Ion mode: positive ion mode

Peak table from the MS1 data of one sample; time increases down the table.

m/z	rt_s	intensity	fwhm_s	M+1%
153.022	127	2.3e1	2	-
139.019	127	6.1e0	6	-
112.020	127	3.2e0	7	-
193.924	128	4.1e0	4	-
241.154	129	1.1e1	2	-
275.112	129	4.1e0	3	-
117.945	130	8.1e0	3	-
158.004	130	1.3e1	8	-
145.052	131	1.1e1	3	-
262.145	131	9.1e0	4	-
183.002	131	4.1e0	3	-
130.066	131	2.0e0	4	-
130.007	131	6.1e0	6	-
130.973	132	3.7e1	7	-
158.009	132	1.4e1	9	-
114.973	132	1.6e1	7	-
132.108	132	9.1e0	6	-
258.899	132	4.1e0	5	-
143.965	133	1.1e1	4	-
139.967	133	9.1e0	5	-
299.086	133	5.1e0	3	-
102.013	134	5.1e0	3	-
415.116	135	4.1e0	4	-
114.968	135	9.1e0	5	-
178.121	135	3.0e0	5	-
307.084	136	1.5e1	10	-
166.089	136	5.1e0	4	-
299.094	136	2.0e0	4	-
489.116	139	3.0e0	3	-
104.112	139	3.0e0	5	-
189.126	139	2.3e1	3	-
102.099	139	7.0e0	6	-
182.963	139	6.1e0	4	-
102.015	139	5.6e0	7	-
115.966	140	9.1e0	7	-
111.019	140	9.1e0	5	-
156.975	140	5.9e0	5	-
132.116	140	3.0e0	8	-
348.190	141	5.1e0	4	-
186.956	142	1.7e1	4	-
193.931	142	4.1e0	5	-
105.970	142	2.0e0	4	-
229.981	143	2.0e0	5	-
130.972	144	2.8e1	8	-
293.124	144	3.0e0	5	-
100.510	144	8.1e0	9	-
114.975	145	1.6e1	9	-
145.931	145	1.4e1	4	-
121.084	146	7.3e0	3	-
117.938	146	7.3e0	3	-
187.057	147	1.4e1	3	-
143.969	147	6.1e0	3	-
117.961	147	6.1e0	4	-
120.083	148	8.1e0	4	-
102.008	148	6.1e0	4	-
112.018	149	8.1e0	2	-
112.962	149	7.1e0	4	-
186.964	149	2.3e1	6	-
434.171	149	1.3e1	4	-
137.963	149	4.2e0	4	-
102.091	150	8.1e0	6	-
201.002	150	4.1e0	3	-
116.071	150	1.2e1	3	-
396.147	150	4.1e0	3	-
202.957	151	6.1e0	5	-
142.966	151	4.2e0	4	-
127.046	151	3.0e0	7	-
157.050	151	5.1e0	5	-
124.961	151	2.0e0	3	-
111.023	152	1.4e1	4	-
114.972	152	9.1e0	4	-
103.057	153	2.8e1	3	-
745.396	153	1.0e1	3	-
175.015	153	6.1e0	3	-
107.050	154	1.2e1	4	-
186.961	154	2.3e1	4	-
111.991	155	1.1e1	4	-
114.976	156	9.1e0	8	-
112.023	156	6.1e0	5	-
111.521	156	5.1e0	6	-
156.964	156	5.1e0	4	-
201.128	156	4.1e0	4	-
434.170	156	3.5e1	3	-
128.954	157	3.3e1	30	-
112.957	157	9.1e0	5	-
100.509	157	7.0e0	5	-
155.039	159	2.3e1	4	-
385.112	159	8.1e0	2	-
143.041	159	3.0e0	2	-
245.025	159	2.0e0	3	-
249.983	159	3.0e0	3	-
158.003	161	1.5e1	5	-
102.091	161	6.1e0	6	-
100.513	161	4.1e0	6	-
139.988	162	4.1e0	5	-
183.073	162	2.0e0	4	-
516.215	162	4.1e0	3	-
111.021	163	1.7e1	3	-
236.944	164	8.1e0	3	-
132.100	164	6.1e0	3	-
177.060	164	9.1e0	4	-
317.173	164	4.1e0	3	-
391.302	165	3.0e0	7	-
186.963	166	2.0e1	3	-
159.033	166	2.5e1	3	-
259.050	167	2.6e1	3	-
158.084	167	1.2e1	4	-
112.076	167	7.1e0	6	-
437.167	167	2.0e0	3	-
516.253	168	1.1e1	5	-
112.016	168	7.1e0	4	-
145.931	168	8.4e0	3	-
195.917	168	5.1e0	3	-
115.965	169	6.6e0	5	-
143.965	169	4.5e0	4	-
220.056	170	1.3e1	4	-
259.051	171	3.1e1	4	-
159.029	171	1.5e1	3	-
132.109	171	8.1e0	3	-
236.945	171	5.1e0	3	-
199.068	171	1.1e1	4	-
169.976	171	8.1e0	4	-
114.974	172	1.6e1	3	-
102.013	172	6.1e0	6	-
322.128	172	4.1e0	4	-
185.186	174	3.0e0	2	-
145.935	175	1.4e1	12	-
363.172	175	1.3e1	2	-
169.990	175	9.1e0	3	-
111.981	175	5.1e0	3	-
116.074	175	3.2e0	4	-
308.099	175	2.0e0	5	-
483.111	175	2.0e0	4	-
130.972	175	3.4e1	5	-
135.106	175	1.3e1	3	-
328.208	175	1.1e1	4	-
102.020	175	5.9e0	4	-
130.013	176	8.1e0	3	-
361.222	176	5.1e0	3	-
182.976	177	7.5e0	4	-
614.222	177	2.0e0	3	-
111.020	178	1.8e1	4	-
308.099	178	2.0e0	5	-
208.954	178	3.6e0	4	-
497.202	178	2.0e0	3	-
169.977	179	8.1e0	4	-
143.040	179	3.0e0	4	-
116.070	181	7.1e0	4	-
115.964	181	1.0e1	3	-
159.963	182	8.4e0	3	-
145.928	182	6.1e0	4	-
145.932	184	9.4e0	4	-
130.005	184	7.1e0	6	-
112.963	185	9.1e0	4	-
131.968	185	4.1e0	2	-
231.172	185	3.2e1	3	-
203.134	185	2.0e0	3	-
110.018	186	7.1e0	6	-
112.022	187	1.1e1	5	-
116.070	187	4.1e0	5	-
154.990	187	1.4e1	4	-
141.960	188	2.9e1	3	-
295.167	188	3.0e0	5	-
309.170	188	4.1e0	4	-
102.093	189	1.0e1	5	-
128.953	190	3.4e1	5	-
158.003	190	1.1e1	6	-
143.117	190	3.0e0	5	-
115.968	191	8.8e0	4	-
130.067	191	2.0e1	4	-
192.069	191	1.8e1	3	-
132.103	191	7.0e0	3	-
140.957	191	5.1e0	5	-
142.968	192	8.1e0	4	-
535.269	192	2.0e0	4	-
190.090	192	3.1e1	5	-
112.021	193	9.0e0	5	-
124.961	193	2.0e0	6	-
189.030	193	5.1e0	4	-
313.087	193	3.0e0	3	-
160.967	193	2.0e0	4	-
140.053	194	1.4e1	2	-
165.062	194	1.0e1	4	-
237.125	195	1.8e1	4	-
117.946	196	4.1e0	6	-
202.950	197	3.0e0	3	-
141.964	197	3.6e1	9	-
359.237	197	3.5e1	4	-
128.958	197	3.1e1	4	-
727.213	197	1.8e1	4	-
130.009	198	6.5e0	3	-
139.980	198	6.1e0	3	-
138.974	198	5.1e0	5	-
581.134	198	5.1e0	3	-
186.963	198	2.9e1	20	-
102.090	198	7.1e0	7	-
109.031	198	3.0e0	3	-
114.972	199	1.1e1	8	-
110.021	199	1.1e1	5	-
195.062	199	8.1e0	2	-
139.032	199	6.1e0	4	-
158.008	200	1.7e1	3	-
116.980	200	6.9e0	5	-
131.976	200	3.0e0	8	-
232.176	201	1.9e1	3	-
209.161	201	1.4e1	3	-
114.976	201	9.1e0	7	-
112.016	201	8.1e0	7	-
222.126	201	5.1e0	5	-
110.524	201	3.0e0	4	-
145.096	202	5.1e0	5	-
145.934	202	7.5e0	5	-
100.507	203	9.1e0	5	-
141.966	203	3.6e1	9	-
159.969	203	1.0e1	3	-
114.094	203	8.1e0	3	-
102.013	203	6.8e0	2	-
379.175	203	2.0e0	3	-
111.022	204	2.6e1	8	-
100.512	204	7.0e0	7	-
128.035	204	2.0e0	4	-
114.973	204	1.3e1	19	-
259.112	205	1.1e1	4	-
110.018	205	6.1e0	5	-
321.150	205	4.1e0	4	-
328.226	206	3.0e0	7	-
147.049	206	7.1e0	5	-
102.094	206	4.1e0	3	-
100.013	207	3.0e0	4	-
693.087	208	3.1e1	3	-
581.165	208	7.1e0	5	-
111.019	208	1.9e1	3	-
111.985	208	1.5e1	4	-
115.966	208	1.1e1	5	-
506.237	208	3.0e0	3	-
112.019	209	1.5e1	4	-
149.033	209	5.1e0	6	-
261.145	210	4.1e0	4	-
102.016	211	7.1e0	7	-
102.096	211	6.1e0	5	-
131.975	212	3.0e0	4	-
376.160	212	8.1e0	5	-
457.121	213	1.9e1	3	-
117.094	213	1.6e1	3	-
171.993	213	9.1e0	8	-
236.091	213	8.1e0	3	-
404.207	214	2.0e0	4	-
141.963	215	3.7e1	13	-
186.960	215	3.7e1	21	-
111.982	215	1.0e1	4	-
681.081	216	2.7e1	4	-
327.215	216	1.5e1	4	-
318.045	216	1.2e1	3	-
609.107	216	1.7e1	3	-
1273.216	216	9.1e0	2	-
587.260	216	5.1e0	5	-
724.078	217	1.1e1	4	-
627.131	217	7.5e0	3	-
676.093	217	7.1e0	5	-
123.045	217	2.0e0	4	-
155.000	218	7.1e0	5	-
691.047	218	6.1e0	6	-
158.009	218	1.7e1	7	-
130.164	218	1.1e1	4	-
171.994	218	6.1e0	3	-
369.121	219	1.0e1	4	-
128.953	221	3.7e1	6	-
111.021	221	2.3e1	16	-
169.981	221	9.1e0	5	-
611.175	221	4.1e0	3	-
420.168	221	3.0e0	5	-
119.056	222	2.0e0	5	-
630.220	222	3.0e0	3	-
125.960	222	2.0e0	5	-
139.989	223	5.1e0	5	-
131.976	223	3.0e0	4	-
111.520	223	3.0e0	3	-
147.940	223	2.0e0	5	-
401.173	223	3.1e1	5	-
418.217	223	3.0e0	5	-
115.967	224	8.6e0	4	-
100.508	224	7.0e0	6	-
383.162	224	4.1e0	5	-
114.976	224	1.3e1	5	-
727.215	224	9.1e0	4	-
102.017	224	5.1e0	7	-
186.963	225	2.3e1	5	-
128.956	225	3.3e1	9	-
112.963	225	1.1e1	3	-
924.658	227	1.5e1	3	-
130.012	227	7.1e0	3	-
1217.239	227	3.3e1	3	-
598.148	227	1.5e1	3	-
607.118	227	1.4e1	4	-
1213.255	227	1.3e1	3	-
1219.188	227	1.1e1	4	-
615.157	228	1.7e1	3	-
561.124	228	8.6e0	5	-
604.146	228	1.6e1	2	-
115.965	228	1.4e1	6	-
676.104	228	1.4e1	3	-
1184.279	228	1.2e1	3	-
111.982	228	7.1e0	5	-
159.962	229	7.6e0	2	-
156.974	229	6.1e0	7	-
112.958	230	7.1e0	6	-
139.992	230	5.1e0	4	-
141.965	231	3.1e1	8	-
407.176	231	9.1e0	4	-
422.165	232	3.0e1	3	-
143.966	233	6.1e0	3	-
186.960	233	2.2e1	4	-
637.143	233	5.8e0	5	-
724.118	234	1.1e1	5	-
171.150	234	5.1e0	5	-
524.166	235	3.2e1	3	-
1276.241	235	2.0e1	2	-
628.190	236	5.1e0	3	-
112.958	237	1.1e1	3	-
145.951	237	7.1e0	3	-
141.961	239	3.8e1	6	-
111.021	239	3.2e1	8	-
186.963	239	2.4e1	4	-
169.984	239	1.3e1	6	-
156.965	239	8.1e0	5	-
110.022	240	1.3e1	6	-
115.967	240	8.1e0	7	-
385.128	240	4.1e0	4	-
176.973	240	2.0e0	6	-
114.972	240	9.1e0	4	-
209.155	241	2.9e1	3	-
653.811	242	1.3e1	3	-
115.972	242	1.1e1	5	-
580.140	242	5.1e0	6	-
117.935	242	9.0e0	3	-
1746.358	243	2.2e1	4	-
112.019	243	9.9e0	10	-
1152.327	243	8.1e0	4	-
591.614	243	3.5e1	2	-
310.030	243	9.1e0	3	-
603.119	244	1.5e1	4	-
304.187	246	1.2e1	4	-
139.977	246	6.1e0	4	-
401.170	247	9.8e0	3	-
151.043	247	2.9e1	3	-
431.102	247	2.3e1	3	-
155.003	248	1.1e1	3	-
610.287	248	1.6e1	5	-
100.506	249	5.0e0	11	-
664.089	249	2.7e1	4	-
603.125	249	1.7e1	4	-
618.563	249	1.6e1	3	-
957.152	249	1.6e1	3	-
592.118	250	3.6e1	3	-
548.165	250	3.0e1	3	-
1182.227	250	2.8e1	3	-
330.557	250	2.3e1	3	-
665.077	250	1.9e1	6	-
667.092	250	8.1e0	5	-
958.113	250	7.1e0	5	-
551.152	251	1.6e1	5	-
112.019	251	1.2e1	7	-
753.117	251	4.1e0	4	-
141.966	252	3.8e1	9	-
757.217	252	1.4e1	5	-
115.968	252	9.3e0	4	-
694.092	252	9.1e0	4	-
145.932	253	1.2e1	19	-
177.061	253	1.1e1	4	-
593.147	255	1.7e1	6	-
611.161	256	3.0e1	5	-
158.009	256	1.7e1	8	-
110.022	257	1.0e1	5	-
102.018	257	7.1e0	4	-
317.060	257	7.1e0	4	-
617.155	257	3.6e1	3	-
100.016	258	4.1e0	6	-
130.014	258	8.1e0	4	-
139.029	258	6.1e0	4	-
142.971	259	6.1e0	5	-
102.097	259	9.8e0	4	-
100.511	260	1.0e1	5	-
139.982	260	8.1e0	4	-
111.023	260	2.9e1	8	-
169.974	261	8.1e0	5	-
186.961	261	3.0e1	14	-
611.175	262	3.2e1	8	-
112.020	262	1.5e1	6	-
112.961	262	9.9e0	3	-
197.087	262	1.7e1	4	-
110.024	262	1.3e1	3	-
126.954	262	4.3e0	3	-
337.065	263	2.3e1	3	-
147.051	263	1.6e1	3	-
180.079	263	4.2e0	4	-
810.130	263	3.8e1	3	-
111.019	263	2.2e1	3	-
105.037	263	1.1e1	3	-
842.128	265	2.5e1	4	-
1381.393	265	5.1e0	3	-
